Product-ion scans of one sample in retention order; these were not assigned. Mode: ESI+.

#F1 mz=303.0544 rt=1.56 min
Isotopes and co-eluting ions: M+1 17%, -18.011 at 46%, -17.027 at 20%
>25%: m/z 303.0565
5-25%: m/z 76.0214 166.0966 225.0614 227.0409 261.0322

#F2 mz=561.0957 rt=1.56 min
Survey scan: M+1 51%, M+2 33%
>25%: m/z 50.1802 55.9504 60.3885 88.2458 174.0797 190.5235 195.6339 501.0767

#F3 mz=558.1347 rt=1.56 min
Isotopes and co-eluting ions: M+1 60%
>25%: m/z 83.1112 91.0580 121.8712 358.3535 359.0267

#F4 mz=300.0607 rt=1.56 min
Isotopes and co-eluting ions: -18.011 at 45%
>25%: m/z 300.0621
5-25%: m/z 284.0259 286.0284
<5%: m/z 70.9920 73.0477 74.0469 91.0579 130.1012 131.9853 156.9198 269.9973 282.0511 285.0291

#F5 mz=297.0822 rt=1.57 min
>25%: m/z 281.0511 283.0303
5-25%: m/z 73.0476 91.0580 225.0429 265.0206 266.9987
<5%: m/z 81.8888 227.0207

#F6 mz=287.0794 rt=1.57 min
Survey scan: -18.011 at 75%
>25%: m/z 227.0219 227.0410 229.0009 247.0116
5-25%: m/z 229.0389 245.0319
<5%: m/z 69.9611 108.1017 209.0111 227.0601 232.8912

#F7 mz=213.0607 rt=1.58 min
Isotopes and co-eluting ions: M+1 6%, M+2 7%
>25%: m/z 171.0142 171.0317
5-25%: m/z 53.0150 56.9763 57.0602 60.0315 171.0471 180.0705

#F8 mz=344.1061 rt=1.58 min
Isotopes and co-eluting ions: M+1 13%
>25%: m/z 302.0598
5-25%: m/z 286.0079 301.0601
<5%: m/z 122.0630 284.0501 287.2632

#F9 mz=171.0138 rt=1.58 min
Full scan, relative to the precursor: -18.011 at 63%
>25%: m/z 72.0451 89.0714 92.9772 171.0148

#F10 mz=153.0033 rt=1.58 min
>25%: m/z 63.0291 72.0543 84.8762 93.0700 108.0812 124.0995 126.0911

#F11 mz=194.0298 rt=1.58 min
>25%: m/z 170.0346 170.0543 171.0150 171.0321 171.0478
5-25%: m/z 67.0804 150.0519 165.0859

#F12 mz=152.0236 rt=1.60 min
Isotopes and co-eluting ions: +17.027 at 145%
>25%: m/z 53.5947 56.6544 56.7936 60.1640 81.9887 85.4352 93.7446 135.5384

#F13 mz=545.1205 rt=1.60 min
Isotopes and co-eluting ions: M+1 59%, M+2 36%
>25%: m/z 71.6649 120.3177 138.3433 158.6084 189.8517 357.0693

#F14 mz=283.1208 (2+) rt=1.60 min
>25%: m/z 223.0635 225.0428
5-25%: m/z 227.0220 301.0593
<5%: m/z 285.0081

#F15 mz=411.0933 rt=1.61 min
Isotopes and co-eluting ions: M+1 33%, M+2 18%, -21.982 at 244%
>25%: m/z 411.0938
<5%: m/z 57.4414 88.5620 92.1555 127.0079 149.7390 262.8505

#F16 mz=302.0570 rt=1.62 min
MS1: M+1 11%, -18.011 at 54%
>25%: m/z 302.0596
5-25%: m/z 162.1409 281.4205 286.0261
<5%: m/z 54.1637 62.2972 75.3880 87.1955 91.1936 162.3826 227.3985

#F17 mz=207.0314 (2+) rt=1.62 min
>25%: m/z 167.0558 225.0430
5-25%: m/z 52.0155 56.7147 58.7904 60.3065 73.2072 75.3445 80.9504 100.5340 109.1003 143.0364 147.6549 161.0466 179.5394 227.0216

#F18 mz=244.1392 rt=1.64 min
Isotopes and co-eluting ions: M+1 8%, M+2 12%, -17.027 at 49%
>25%: m/z 119.0192 137.0295 142.0350 161.0659 179.0763
5-25%: m/z 101.0088 160.0455 184.0820
<5%: m/z 124.0244 143.0552 202.0925 226.0606 228.0408 231.7741

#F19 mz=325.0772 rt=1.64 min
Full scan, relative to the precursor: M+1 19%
>25%: m/z 302.0591
5-25%: m/z 77.9358 126.9618 138.0772 182.9245 285.0094

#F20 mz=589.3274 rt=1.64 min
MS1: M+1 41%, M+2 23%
>25%: m/z 59.0612
5-25%: m/z 145.8284 163.9216 306.9494 318.8697

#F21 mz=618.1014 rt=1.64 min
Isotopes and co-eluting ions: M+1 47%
>25%: m/z 50.7535 77.7337 86.3631 137.2186 148.6500 287.9748 326.7046

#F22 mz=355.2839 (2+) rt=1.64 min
>25%: m/z 73.0476 91.0580 285.0093
5-25%: m/z 268.9775 303.0201
<5%: m/z 57.0707 71.0863 75.0269 81.0705 93.0372 95.0858 97.1017 109.0682 109.1017 155.1431

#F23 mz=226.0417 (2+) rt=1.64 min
>25%: m/z 226.0429 228.0406
5-25%: m/z 119.0195 120.0202 142.0350 143.0363 161.0472 162.0672 180.0773 230.0203
<5%: m/z 53.8057 68.5807 101.1050 111.4727 137.0297 138.0307 160.0452 178.8133

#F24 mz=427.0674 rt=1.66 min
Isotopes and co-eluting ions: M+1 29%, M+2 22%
>25%: m/z 52.5153 60.0751 245.7045 252.0322 362.6141

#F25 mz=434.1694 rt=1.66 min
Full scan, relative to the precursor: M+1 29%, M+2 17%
>25%: m/z 69.0736 91.0579 249.2690 299.0620 360.0262 382.8149
5-25%: m/z 111.1032 160.0586

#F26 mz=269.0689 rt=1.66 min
>25%: m/z 104.9925 167.0555 227.0217 229.0010
5-25%: m/z 50.0723 62.9955 150.0660 209.1026 227.0409 247.0125

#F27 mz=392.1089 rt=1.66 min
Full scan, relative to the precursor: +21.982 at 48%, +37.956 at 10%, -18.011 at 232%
>25%: m/z 91.0580 149.0233 224.0639 225.0616 226.0626 227.0412 228.0422 300.0615 302.0603 360.0287
5-25%: m/z 60.9131 70.0717 71.0862 73.0476 83.8896 85.9701 133.9614 160.1230 167.0557 175.1208 225.8660 306.0950

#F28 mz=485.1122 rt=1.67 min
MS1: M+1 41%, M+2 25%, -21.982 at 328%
>25%: m/z 485.1127
<5%: m/z 53.6864 56.8165 63.7064 71.4732 73.6517 80.2877 96.2369 117.8573 128.3282 166.6974

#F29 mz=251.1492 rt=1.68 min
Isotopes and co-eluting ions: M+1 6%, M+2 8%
>25%: m/z 167.0555
5-25%: m/z 149.0451 209.1023
<5%: m/z 135.0805 169.0348 191.0916

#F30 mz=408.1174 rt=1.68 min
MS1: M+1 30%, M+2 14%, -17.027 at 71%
>25%: m/z 73.0475 91.0579 344.9751 359.0283
5-25%: m/z 68.9755 110.8406 215.1765 317.8085 342.9964

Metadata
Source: Homo sapiens
Mass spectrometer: Thermo Scientific Q Exactive Orbitrap
This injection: clinical group: secondary progressive multiple sclerosis; time: 1 month after transplantation; material: cerebrospinal fluid; treatment: intracerebroventricular transplantation of allogeneic neural stem cells; method: lipidomics positive mode; time group: FU1
Study: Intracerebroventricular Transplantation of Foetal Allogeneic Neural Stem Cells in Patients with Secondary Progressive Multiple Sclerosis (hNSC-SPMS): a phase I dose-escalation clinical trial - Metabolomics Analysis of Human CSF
